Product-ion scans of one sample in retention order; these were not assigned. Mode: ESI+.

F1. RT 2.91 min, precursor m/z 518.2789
496.3640 (100), 184.0815 (71), 104.1095 (33), 478.3484 (16), 313.2835 (4), 86.1003 (2), 457.2156 (2)

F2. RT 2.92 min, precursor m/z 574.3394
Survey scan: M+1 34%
574.3470 (100), 262.0622 (42), 104.1067 (21), 182.0905 (7), 313.2885 (6), 459.2673 (5), 86.0976 (4), 457.2216 (4), 556.3267 (4), 518.3314 (3), 67.0553 (2), 244.0591 (2), 264.0727 (2), 311.2669 (2), 363.0937 (2), 478.3607 (2), 47.0753 (1), 60.0861 (1), 82.0377 (1), 136.0623 (1), 184.0910 (1), 184.9769 (1), 186.9969 (1), 203.1278 (1), 232.9774 (1), 237.2290 (1), 263.0665 (1), 305.1997 (1)

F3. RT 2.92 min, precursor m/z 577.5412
574.3268 (100), 262.0599 (23), 71.0868 (17), 123.1235 (17), 69.0762 (11), 95.0878 (11), 97.1047 (11), 104.1124 (11), 109.1037 (11), 237.2290 (11), 264.0590 (11), 265.2570 (11), 313.3009 (11), 335.0668 (11), 517.1994 (11), 574.4985 (11), 57.0682 (6), 81.0744 (6), 83.0938 (6), 111.1285 (6), 121.1633 (6), 130.9443 (6), 135.1132 (6), 139.1103 (6), 143.8458 (6), 149.1476 (6), 165.1607 (6), 177.1614 (6)

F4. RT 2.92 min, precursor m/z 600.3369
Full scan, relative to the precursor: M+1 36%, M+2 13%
600.3430 (100), 362.0956 (54), 577.5410 (18), 313.2859 (12), 344.0972 (12), 314.2942 (10), 361.0987 (7), 85.1068 (5), 95.0892 (5), 166.0668 (5), 266.1091 (5), 285.0147 (5), 351.7437 (5), 355.6660 (5), 503.2101 (5), 582.3333 (5), 143.8138 (2), 149.1047 (2), 152.1178 (2), 159.1035 (2), 160.1173 (2), 170.8897 (2), 174.1366 (2), 203.1839 (2), 204.1928 (2), 208.0749 (2), 262.0599 (2), 279.9764 (2)

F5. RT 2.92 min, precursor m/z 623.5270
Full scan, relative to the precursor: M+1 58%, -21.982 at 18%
623.5304 (100), 600.3327 (17), 81.0706 (8), 95.0878 (8), 313.2835 (8), 362.1009 (8), 79.0586 (6), 83.0861 (6), 99.1190 (6), 109.1052 (6), 129.0711 (6), 131.0939 (6), 135.1230 (6), 171.1194 (6), 184.0777 (6), 231.1620 (6), 239.2354 (6), 497.3665 (6), 600.5290 (6), 122.1073 (3), 133.1113 (3), 137.1316 (3), 139.1202 (3), 145.1127 (3), 147.1224 (3), 149.1408 (3), 155.0857 (3), 191.1614 (3)

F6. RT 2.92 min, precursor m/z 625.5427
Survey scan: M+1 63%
625.5358 (100), 623.5269 (40), 339.2964 (19), 67.0576 (6), 81.0718 (6), 95.0892 (6), 137.0970 (6), 159.1213 (6), 239.2550 (6), 119.0855 (3), 121.1108 (3), 123.1281 (3), 131.0907 (3), 133.0919 (3), 135.1246 (3), 145.1043 (3), 153.1335 (3), 156.9552 (3), 161.1326 (3), 172.0141 (3), 183.1160 (3), 199.1198 (3), 201.1617 (3), 203.2039 (3), 212.1307 (3), 213.1779 (3), 219.8176 (3), 221.2346 (3)

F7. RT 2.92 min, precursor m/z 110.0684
82.0721 (100), 58.0705 (45), 54.0443 (30), 52.0322 (15), 82.9773 (15), 84.8646 (15), 93.0298 (15), 110.0689 (15), 53.0233 (13), 56.0504 (13), 66.8852 (13), 67.0404 (13), 68.9479 (13), 74.0147 (13), 77.9864 (13), 84.1064 (13), 85.0291 (13), 86.0690 (13), 87.9172 (13), 89.0303 (13), 92.0497 (13), 94.0697 (13), 96.0303 (13), 97.1255 (13), 99.0393 (13), 99.9997 (13), 106.9493 (13), 107.8596 (13)

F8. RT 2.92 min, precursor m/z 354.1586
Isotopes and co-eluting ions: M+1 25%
152.0763 (100), 150.0605 (66), 225.0914 (53), 249.1085 (50), 130.0710 (44), 163.0903 (43), 281.1466 (35), 181.1040 (21), 207.0849 (21), 267.1305 (21), 293.1389 (21), 134.0633 (17), 275.1231 (17), 292.1508 (17), 157.0786 (13), 158.0895 (13), 159.0983 (13), 169.0832 (13), 188.0806 (13), 263.1259 (13), 106.0689 (9), 136.0804 (9), 162.0581 (9), 167.0881 (9), 260.0981 (9), 280.1389 (9), 310.1721 (9), 72.0750 (4)

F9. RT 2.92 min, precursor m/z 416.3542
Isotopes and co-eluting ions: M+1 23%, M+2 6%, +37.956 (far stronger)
416.3480 (100), 85.0317 (55), 136.0673 (22), 71.0881 (15), 129.0616 (15), 145.0553 (15), 150.0588 (15), 152.0746 (15), 244.8151 (15), 249.1196 (15), 339.2759 (15), 357.2716 (15), 57.0714 (8), 60.0861 (8), 97.1062 (8), 107.0729 (8), 111.0471 (8), 130.0774 (8), 177.0530 (8), 192.1538 (8), 219.2160 (8), 225.0809 (8), 235.0285 (8), 237.2248 (8), 242.1966 (8), 255.2053 (8), 267.1259 (8), 275.1231 (8)

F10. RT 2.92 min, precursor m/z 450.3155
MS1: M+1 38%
450.3125 (100), 136.0690 (80), 391.2424 (60), 416.3566 (60), 85.0304 (40), 86.1016 (40), 163.0203 (40), 309.2521 (40), 100.0812 (20), 104.1082 (20), 127.1243 (20), 159.0948 (20), 160.0570 (20), 166.0777 (20), 177.0923 (20), 184.0778 (20), 245.0923 (20), 255.2277 (20), 263.1305 (20), 269.1280 (20), 270.2265 (20), 278.2486 (20), 301.0648 (20), 302.1607 (20), 317.6720 (20), 340.2266 (20), 367.9518 (20), 373.8685 (20)

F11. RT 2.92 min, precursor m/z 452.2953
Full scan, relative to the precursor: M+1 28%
311.2721 (100), 135.1214 (5), 81.0719 (4), 219.2201 (4), 237.2270 (4), 121.1047 (3), 137.1366 (3), 280.2754 (3), 44.0524 (2), 69.0716 (2), 83.0900 (2), 95.0906 (2), 107.0903 (2), 111.1168 (2)

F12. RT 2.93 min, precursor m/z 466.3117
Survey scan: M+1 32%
311.2721 (100), 325.2867 (90), 184.0797 (69), 44.0506 (44), 104.1125 (32), 62.0608 (19), 448.3106 (19), 466.3089 (19), 95.0893 (13), 119.0503 (13), 251.2469 (13), 294.2902 (13), 69.0716 (6), 76.9905 (6), 81.0643 (6), 86.0964 (6), 109.1009 (6), 124.0516 (6), 125.0004 (6), 139.1170 (6), 159.0983 (6), 168.2053 (6), 216.0811 (6), 219.2139 (6), 226.2864 (6), 237.2248 (6), 280.2707 (6), 283.2430 (6)

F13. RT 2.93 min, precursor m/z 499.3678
499.3685 (100), 184.0778 (83), 104.1082 (75), 105.1143 (41), 185.0802 (41), 186.0853 (41), 325.2892 (41), 481.3596 (41), 80.9492 (20), 86.1042 (20), 106.1152 (20), 136.0591 (20), 422.2733 (20), 73.9579 (10), 93.8912 (10), 121.1557 (10), 128.8525 (10), 187.0932 (10), 249.0664 (10), 260.1276 (10), 359.2640 (10), 402.1362 (10), 413.1539 (10), 448.2868 (10), 455.7746 (10), 466.3362 (10), 364.7857 (9), 365.0837 (9)

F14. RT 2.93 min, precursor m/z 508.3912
367.3348 (100), 104.1082 (94), 44.0506 (59), 184.0816 (40), 508.3908 (31), 336.3339 (10), 62.0630 (8), 490.3616 (8), 155.0176 (6), 216.0625 (6), 293.2905 (6), 447.3025 (6), 60.0818 (4), 86.1003 (4), 95.0879 (4), 123.1189 (4), 499.3559 (4)

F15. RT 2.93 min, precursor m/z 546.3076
262.0578 (100), 367.3321 (96), 104.1110 (76), 508.3718 (36), 285.2499 (27), 336.3468 (18), 485.2432 (18), 62.0619 (9), 72.0714 (9), 102.1231 (9), 105.1129 (9), 126.1248 (9), 162.9162 (9), 182.0907 (9), 184.0835 (9), 197.0687 (9), 202.9818 (9), 216.0646 (9), 220.0679 (9), 235.9171 (9), 244.0417 (9), 250.8060 (9), 274.1356 (9), 293.2881 (9), 298.1481 (9), 325.2614 (9), 411.1481 (9), 420.4674 (9)

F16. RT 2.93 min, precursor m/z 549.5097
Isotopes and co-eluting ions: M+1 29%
549.5129 (100), 81.0732 (14), 83.0887 (14), 546.3088 (14), 95.0879 (11), 109.1038 (11), 123.1236 (11), 137.1350 (11), 237.2313 (11), 239.2465 (11), 69.0728 (7), 97.1020 (7), 107.0874 (7), 111.1197 (7), 121.1031 (7), 141.1350 (7), 184.0854 (7), 43.0545 (4), 55.0574 (4), 57.0703 (4), 85.1056 (4), 99.1176 (4), 104.1039 (4), 127.1132 (4), 135.1247 (4), 139.9221 (4), 151.1609 (4), 153.1284 (4)

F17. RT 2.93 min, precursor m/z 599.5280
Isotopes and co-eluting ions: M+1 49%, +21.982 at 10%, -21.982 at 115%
313.2837 (100), 362.0931 (53), 549.5195 (49), 361.1017 (45), 363.0993 (27), 79.0562 (18), 119.0871 (18), 123.1204 (18), 133.1082 (18), 203.1880 (18), 269.2386 (18), 344.0792 (18), 345.0888 (18), 538.1798 (18), 40.0607 (9), 43.0462 (9), 55.0563 (9), 71.0892 (9), 81.0706 (9), 82.0085 (9), 121.1077 (9), 131.0859 (9), 137.1350 (9), 141.8705 (9), 145.1044 (9), 151.1540 (9), 161.1042 (9), 184.0778 (9)

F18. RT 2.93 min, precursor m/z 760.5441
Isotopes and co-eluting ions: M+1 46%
575.5302 (100), 184.0816 (55), 599.5345 (16), 599.3212 (12), 313.2912 (8), 339.3044 (8), 65.0974 (4), 104.1082 (4), 123.8748 (4), 131.0859 (4), 155.8007 (4), 164.0303 (4), 172.0548 (4), 185.0821 (4), 186.0796 (4), 203.1841 (4), 206.0911 (4), 231.1151 (4), 239.2443 (4), 244.0439 (4), 256.0164 (4), 264.9323 (4), 265.2617 (4), 283.0680 (4), 298.9252 (4), 311.2671 (4), 324.2483 (4), 343.0919 (4)

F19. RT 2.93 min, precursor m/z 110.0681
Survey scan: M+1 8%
82.0721 (100), 54.0433 (44), 58.0716 (10), 52.0312 (7), 50.0125 (3), 53.0386 (3), 100.0854 (3)

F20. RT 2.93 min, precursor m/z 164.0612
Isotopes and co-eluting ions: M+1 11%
119.0365 (100), 92.0281 (27), 54.0422 (21), 121.0552 (16), 147.0322 (16), 82.0708 (11), 94.0410 (11), 45.0373 (5), 48.9567 (5), 52.0170 (5), 58.0759 (5), 61.9557 (5), 65.0747 (5), 68.0163 (5), 79.0312 (5), 96.0400 (5), 105.8881 (5), 110.0807 (5), 150.1328 (5), 42.0470 (5), 43.0278 (5), 127.8542 (5), 129.0360 (5), 130.9299 (5), 132.8748 (5), 134.0600 (5), 134.8504 (5), 135.8756 (5)

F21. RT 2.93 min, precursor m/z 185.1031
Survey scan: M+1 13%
110.0689 (100), 82.0721 (36), 58.0716 (6)

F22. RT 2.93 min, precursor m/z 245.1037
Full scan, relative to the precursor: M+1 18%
110.0689 (100), 82.0734 (26), 113.0375 (18), 58.0716 (12), 70.0656 (7), 85.0136 (7), 102.0393 (7), 52.0302 (3), 54.0433 (3), 86.0690 (3), 100.0812 (3), 114.0393 (3), 116.0729 (3), 142.0363 (3)

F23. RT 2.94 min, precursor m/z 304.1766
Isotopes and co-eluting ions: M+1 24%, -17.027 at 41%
159.0912 (100), 144.0871 (46), 69.0728 (31), 70.0644 (31), 113.0405 (31), 130.0694 (31), 132.0838 (31), 241.1501 (31), 287.1614 (31), 93.0732 (15), 98.0613 (15), 111.1227 (15), 116.0683 (15), 148.1300 (15), 183.1580 (15), 197.8923 (15), 209.0797 (15), 211.8014 (15), 218.8665 (15), 245.1539 (15), 285.0126 (15), 286.0836 (15), 286.2809 (15), 189.9800 (13), 191.8383 (13), 193.0783 (13), 194.2224 (13), 195.1106 (13)

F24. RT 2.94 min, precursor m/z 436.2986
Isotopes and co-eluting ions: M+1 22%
44.0487 (100), 376.2663 (67), 81.9830 (33), 84.9773 (33), 136.9096 (33), 144.9419 (33), 150.0037 (33), 188.0787 (33), 201.1120 (33), 219.7698 (33), 274.7153 (33), 286.2643 (33), 289.0889 (33), 289.7632 (33), 301.9824 (33), 317.9250 (33), 332.0435 (33), 344.3530 (33), 349.9697 (33), 385.1838 (33), 405.0866 (33), 286.0646 (29), 290.3208 (29), 290.7640 (29), 292.6939 (29), 297.7333 (29), 299.1002 (29), 321.2187 (29)

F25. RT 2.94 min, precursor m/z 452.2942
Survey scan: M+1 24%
311.2696 (100), 44.0497 (11), 83.0874 (5), 111.1197 (4), 280.2801 (4), 69.0693 (3), 81.0732 (3), 95.0920 (3), 97.1062 (3), 155.0123 (3), 62.0641 (2), 71.0869 (2), 93.0759 (2), 99.0813 (2), 107.0874 (2), 109.1082 (2), 121.1062 (2), 123.1189 (2), 135.1214 (2), 149.1357 (2), 173.0258 (2), 216.0667 (2), 219.2243 (2), 237.2313 (2), 296.2100 (2)

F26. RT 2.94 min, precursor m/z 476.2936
433.2486 (100), 311.2696 (64), 415.2361 (24), 313.2912 (14), 120.9701 (10), 156.0218 (10), 219.2243 (10), 335.2626 (10), 353.2823 (10), 44.0524 (5), 58.9164 (5), 67.9896 (5), 86.1029 (5), 97.0992 (5), 145.9945 (5), 157.1332 (5), 163.0131 (5), 176.9614 (5), 195.0046 (5), 224.2152 (5), 281.0570 (5), 303.0261 (5), 339.1879 (5), 358.7261 (5), 371.9281 (5), 387.2967 (5), 396.8077 (5), 452.3816 (5)

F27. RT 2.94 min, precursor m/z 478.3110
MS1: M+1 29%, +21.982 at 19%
337.2805 (100), 44.0524 (65), 62.0608 (22), 306.2984 (17), 95.0893 (11), 121.1047 (11), 184.0778 (11), 198.0584 (11), 417.2518 (11), 433.2574 (11), 435.2459 (11), 460.3013 (11), 67.0554 (6), 69.0786 (6), 71.0869 (6), 81.0744 (6), 97.1020 (6), 104.9142 (6), 105.0697 (6), 125.0004 (6), 126.9912 (6), 133.1001 (6), 151.1298 (6), 155.0211 (6), 160.1228 (6), 161.1416 (6), 163.1549 (6), 167.0499 (6)

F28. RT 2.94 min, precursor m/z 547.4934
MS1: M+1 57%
547.4888 (100), 95.0852 (20), 262.0556 (20), 69.0716 (13), 104.1110 (13), 135.1182 (13), 209.1895 (13), 265.2640 (13), 306.2812 (13), 337.2960 (13), 67.0565 (7), 79.0612 (7), 83.0848 (7), 91.0935 (7), 96.8999 (7), 109.1053 (7), 111.1227 (7), 123.0924 (7), 134.9630 (7), 149.1392 (7), 151.1522 (7), 178.9111 (7), 182.9146 (7), 184.0797 (7), 184.7744 (7), 191.1848 (7), 219.2118 (7), 223.1747 (7)

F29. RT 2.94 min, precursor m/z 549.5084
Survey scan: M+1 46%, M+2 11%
549.5063 (100), 121.1062 (12), 135.1165 (12), 81.0719 (9), 85.1043 (9), 95.0906 (9), 239.2400 (9), 547.5085 (9), 55.0543 (6), 69.0739 (6), 71.0904 (6), 83.0900 (6), 97.1020 (6), 109.1053 (6), 111.1197 (6), 123.1189 (6), 151.1522 (6), 237.2291 (6), 265.2595 (6), 43.0563 (3), 57.0693 (3), 113.1332 (3), 116.8691 (3), 127.1496 (3), 137.1416 (3), 177.0437 (3), 177.1671 (3), 179.1837 (3)

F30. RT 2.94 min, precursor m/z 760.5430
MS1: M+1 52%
575.5302 (100), 549.5195 (29), 184.0759 (25), 505.1227 (6), 40.9813 (3), 86.0782 (3), 137.1301 (3), 185.0840 (3), 187.0470 (3), 213.7694 (3), 221.0802 (3), 237.2205 (3), 239.2574 (3), 247.8015 (3), 280.9345 (3), 313.1519 (3), 339.2915 (3), 340.3511 (3), 389.3183 (3), 417.0365 (3), 456.8884 (3), 484.3180 (3), 565.3732 (3), 566.4196 (3), 576.0934 (3), 638.5168 (3), 664.1425 (3), 737.3888 (3)

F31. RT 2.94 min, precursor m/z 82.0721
54.0464 (100), 40.0190 (67), 41.0236 (67), 52.0312 (67), 42.0361 (33), 54.8959 (33), 42.9228 (29), 47.0581 (29), 50.0027 (29), 58.9769 (29), 60.0927 (29), 60.9960 (29), 62.9408 (29), 65.9084 (29), 66.0100 (29), 71.9284 (29), 72.9979 (29), 74.9341 (29), 79.9849 (29)

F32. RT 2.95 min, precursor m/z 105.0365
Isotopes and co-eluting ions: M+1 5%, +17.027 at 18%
77.0424 (100), 51.0255 (50), 59.0730 (50), 50.0146 (25), 53.0376 (25), 58.0652 (25), 61.0794 (25), 78.8714 (25), 40.9615 (21), 41.9551 (21), 42.9062 (21), 43.0527 (21), 44.9101 (21), 45.0138 (21), 46.0388 (21), 52.0252 (21), 52.9190 (21), 54.0423 (21), 55.0189 (21), 55.9106 (21), 59.9773 (21), 60.0807 (21), 60.9060 (21), 62.0575 (21), 62.9040 (21), 65.0362 (21), 66.8933 (21), 67.0359 (21)

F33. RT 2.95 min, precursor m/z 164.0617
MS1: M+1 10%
119.0382 (100), 92.0268 (36), 121.0553 (22), 147.0323 (14), 69.0448 (9), 164.0629 (9), 94.0452 (7), 42.0307 (5), 67.0348 (5), 96.0635 (5), 68.0268 (2), 79.0300 (2), 104.0237 (2), 122.0330 (2)

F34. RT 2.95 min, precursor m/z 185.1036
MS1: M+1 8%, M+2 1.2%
110.0690 (100), 82.0722 (36), 58.0717 (4)

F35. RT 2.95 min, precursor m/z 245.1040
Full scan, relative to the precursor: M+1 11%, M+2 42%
110.0675 (100), 82.0722 (28), 58.0717 (12), 113.0361 (8), 102.0408 (3), 85.0137 (2), 54.0423 (2), 86.0665 (2)

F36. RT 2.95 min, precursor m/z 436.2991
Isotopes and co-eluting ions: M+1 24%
214.0245 (100), 44.0525 (50), 113.0391 (50), 118.1261 (50), 120.0523 (50), 136.0576 (50), 155.0143 (50), 167.0210 (50), 172.0015 (50), 179.0015 (50), 185.0670 (50), 186.0606 (50), 249.8102 (50), 419.1203 (50), 286.0459 (43), 286.7451 (43), 288.7214 (43), 292.1151 (43), 293.9796 (43), 294.8815 (43), 295.2895 (43), 328.1219 (43), 329.1614 (43), 329.8400 (43), 329.9931 (43), 332.2077 (43), 334.9079 (43), 339.8175 (43)

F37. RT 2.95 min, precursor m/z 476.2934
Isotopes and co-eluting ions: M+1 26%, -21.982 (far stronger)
433.2462 (100), 476.2982 (20), 313.2791 (16), 415.2308 (16), 164.0107 (8), 335.2706 (8), 44.0553 (4), 88.8912 (4), 120.9734 (4), 136.0675 (4), 146.0049 (4), 176.9878 (4), 195.0068 (4), 238.0505 (4), 247.0413 (4), 295.1084 (4), 333.8337 (4), 346.7149 (4), 356.2950 (4), 376.7085 (4), 403.1123 (4), 420.2431 (4), 431.9250 (4), 446.4503 (4), 460.1239 (4), 461.3335 (4), 469.0660 (4), 309.0350 (3)

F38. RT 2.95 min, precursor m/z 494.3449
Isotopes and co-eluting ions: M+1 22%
184.0799 (100), 104.1097 (62), 494.3443 (34), 476.3289 (8), 86.0978 (3), 44.0506 (3), 258.1212 (2), 311.2675 (2), 60.0829 (2)

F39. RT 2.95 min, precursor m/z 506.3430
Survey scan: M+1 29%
494.3474 (100), 184.0761 (62), 104.1111 (38), 476.3351 (25), 365.3258 (17), 44.0506 (6), 62.0597 (4), 86.1017 (4), 109.1039 (4), 155.0300 (4), 215.0146 (4), 311.2749 (4), 334.3269 (4), 353.3275 (4), 417.2465 (4), 492.9673 (4), 95.0839 (2), 119.0872 (2), 125.0005 (2), 136.0593 (2), 142.0264 (2), 185.0823 (2), 199.0408 (2), 209.1612 (2), 230.0483 (2), 234.8414 (2), 249.3084 (2), 258.1212 (2)

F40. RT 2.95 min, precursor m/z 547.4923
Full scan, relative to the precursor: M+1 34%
547.4893 (100), 209.1978 (25), 262.0627 (19), 263.0669 (19), 69.0717 (12), 83.0901 (12), 95.0894 (12), 104.1083 (12), 121.1048 (12), 123.1237 (12), 135.1199 (12), 237.2316 (12), 365.3178 (12), 57.0704 (6), 97.0993 (6), 107.0890 (6), 109.0980 (6), 111.1183 (6), 125.1263 (6), 137.1368 (6), 149.1376 (6), 157.1017 (6), 159.8936 (6), 161.0027 (6), 214.8972 (6), 235.9216 (6), 242.0329 (6), 265.2597 (6)

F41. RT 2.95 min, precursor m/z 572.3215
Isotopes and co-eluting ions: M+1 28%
362.0935 (100), 262.0558 (54), 136.0675 (41), 344.0795 (33), 104.1083 (24), 86.0952 (16), 166.0652 (16), 184.9734 (16), 208.0834 (16), 266.1027 (16), 285.0176 (16), 514.2513 (16), 516.2994 (16), 547.4992 (16), 112.1414 (8), 182.0984 (8), 184.0704 (8), 226.9891 (8), 245.8456 (8), 258.1958 (8), 265.2529 (8), 266.8208 (8), 272.1779 (8), 279.2484 (8), 288.0555 (8), 306.8179 (8), 311.2749 (8), 327.8979 (8)

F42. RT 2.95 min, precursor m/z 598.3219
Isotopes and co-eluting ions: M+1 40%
362.0988 (100), 572.2953 (100), 266.1119 (50), 344.0847 (50), 86.0965 (25), 93.8763 (25), 136.0642 (25), 154.8376 (25), 206.1256 (25), 247.8991 (25), 285.0010 (25), 288.0651 (25), 314.7160 (25), 336.8087 (25), 397.7045 (25), 408.7555 (25), 409.6965 (25), 420.7878 (25), 502.2467 (25), 535.9104 (25), 537.1702 (25), 596.4765 (25), 410.0863 (21), 410.7867 (21), 414.9130 (21), 416.8447 (21), 419.4052 (21), 419.8139 (21)

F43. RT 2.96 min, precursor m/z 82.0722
52.0312 (100), 40.0199 (67), 54.0454 (67), 41.0245 (33), 42.0352 (33), 55.0449 (33), 51.0666 (29), 63.9022 (29), 65.0215 (29), 65.8970 (29), 66.0089 (29), 67.0543 (29), 67.9607 (29), 68.9316 (29), 73.9060 (29), 77.0264 (29), 78.9388 (29)

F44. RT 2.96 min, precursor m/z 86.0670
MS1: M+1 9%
43.0186 (100), 44.0497 (100), 56.0515 (100), 57.0598 (100), 58.0727 (100), 86.0691 (100), 42.0079 (86), 50.0126 (86), 50.9683 (86), 54.0423 (86), 54.9803 (86), 55.9411 (86), 57.9582 (86), 61.0893 (86), 64.8969 (86), 65.9609 (86), 66.0957 (86), 67.0750 (86), 69.0600 (86), 71.8950 (86), 73.9411 (86), 76.0183 (86), 76.8858 (86), 81.0037 (86)

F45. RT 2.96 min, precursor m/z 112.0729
42.0352 (100), 82.0709 (67), 83.0619 (67), 95.0250 (67), 54.0454 (33), 55.0460 (33), 57.8897 (33), 58.0663 (33), 67.0175 (33), 84.0717 (33), 40.0403 (29), 40.9462 (29), 45.0440 (29), 46.0388 (29), 48.0553 (29), 51.9512 (29), 56.0168 (29), 56.8943 (29), 57.0566 (29), 60.0655 (29), 61.0915 (29), 65.0453 (29), 68.9479 (29), 70.0292 (29), 74.9232 (29), 77.0967 (29), 79.8831 (29), 84.8712 (29)

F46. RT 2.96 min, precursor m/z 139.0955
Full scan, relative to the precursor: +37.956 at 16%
93.0462 (100), 121.0445 (39), 66.0374 (14), 82.0722 (7), 123.0956 (7), 55.0230 (4), 59.0417 (4), 69.0880 (4), 70.0316 (4), 84.0858 (4), 97.0301 (4), 139.0973 (4), 41.0047 (3), 42.0380 (3), 43.0186 (3), 55.9894 (3), 58.0738 (3), 63.0144 (3), 65.0419 (3), 68.0175 (3), 73.0027 (3), 78.9151 (3), 79.0462 (3), 81.0340 (3), 82.9274 (3), 84.9437 (3), 90.0517 (3), 91.0413 (3)

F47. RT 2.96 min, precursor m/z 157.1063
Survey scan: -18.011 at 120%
74.9317 (100), 121.0445 (7), 130.0647 (7), 65.0294 (4), 72.0726 (4), 77.0363 (4), 82.0658 (4), 84.0652 (4), 93.0502 (4), 94.0657 (4), 95.0537 (4), 97.0190 (4), 98.9765 (4), 105.9171 (4), 110.0646 (4), 111.9302 (4), 122.1044 (4), 48.9342 (3), 49.9113 (3), 52.0424 (3), 53.0786 (3), 55.0647 (3), 56.0073 (3), 70.0857 (3), 71.9510 (3), 73.9967 (3), 107.9780 (3), 113.1213 (3)

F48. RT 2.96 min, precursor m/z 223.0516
149.0278 (100), 179.0579 (50), 54.9855 (25), 61.0552 (25), 67.9804 (25), 74.9341 (25), 88.0254 (25), 99.9801 (25), 120.0877 (25), 123.0566 (25), 123.9719 (25), 138.0435 (25), 149.9264 (25), 158.8203 (25), 159.1056 (25), 167.0374 (25), 177.1093 (25), 181.8027 (25), 191.0043 (25), 192.0040 (25), 205.9904 (25), 207.0406 (25), 216.0834 (25), 65.0498 (21), 68.9293 (21), 70.0716 (21), 72.0023 (21), 72.9642 (21)

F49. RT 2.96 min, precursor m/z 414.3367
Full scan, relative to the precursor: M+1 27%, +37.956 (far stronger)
414.3406 (100), 85.0292 (64), 136.0675 (52), 66.0203 (13), 92.0241 (13), 97.0855 (13), 111.0947 (13), 145.0504 (13), 189.0187 (13), 205.9763 (13), 211.2130 (13), 215.8315 (13), 264.1553 (13), 264.8250 (13), 271.0244 (13), 291.1814 (13), 296.9388 (13), 337.8075 (13), 355.7488 (13), 397.2926 (13), 258.9483 (11), 263.2949 (11), 263.9544 (11), 266.8139 (11), 266.9654 (11), 267.1537 (11), 287.1475 (11), 289.2231 (11)

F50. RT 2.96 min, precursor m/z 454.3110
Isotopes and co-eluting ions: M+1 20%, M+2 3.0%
313.2865 (100), 44.0506 (42), 62.0609 (11), 282.2909 (6), 155.0213 (3), 393.2579 (2)

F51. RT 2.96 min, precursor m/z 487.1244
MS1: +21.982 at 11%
341.3192 (100), 482.3411 (17), 155.0282 (16), 185.0441 (14), 339.0641 (14), 104.1097 (9), 151.0556 (9), 464.3388 (9), 184.0837 (7), 310.3235 (7), 311.0667 (7), 384.0982 (7), 189.0284 (6), 213.0265 (6), 258.0626 (6), 62.0642 (4), 76.0416 (4), 99.0590 (4), 123.0598 (4), 183.0308 (4), 228.0575 (4), 230.0654 (4), 340.3151 (4), 367.0659 (4), 414.1061 (4), 421.2809 (4)

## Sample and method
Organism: Homo sapiens
MS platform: ABI Sciex 6600 TripleTOF
Strain: MCF-7
Genotype: YEATS9 knockdown
Material: breast cancer cells
Sample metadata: chromatography: Reversed phase; ACQUITY UPLC BEH Amide (100 x 2.1mm,1.7um); sample source: MCF-7 cell
Dataset: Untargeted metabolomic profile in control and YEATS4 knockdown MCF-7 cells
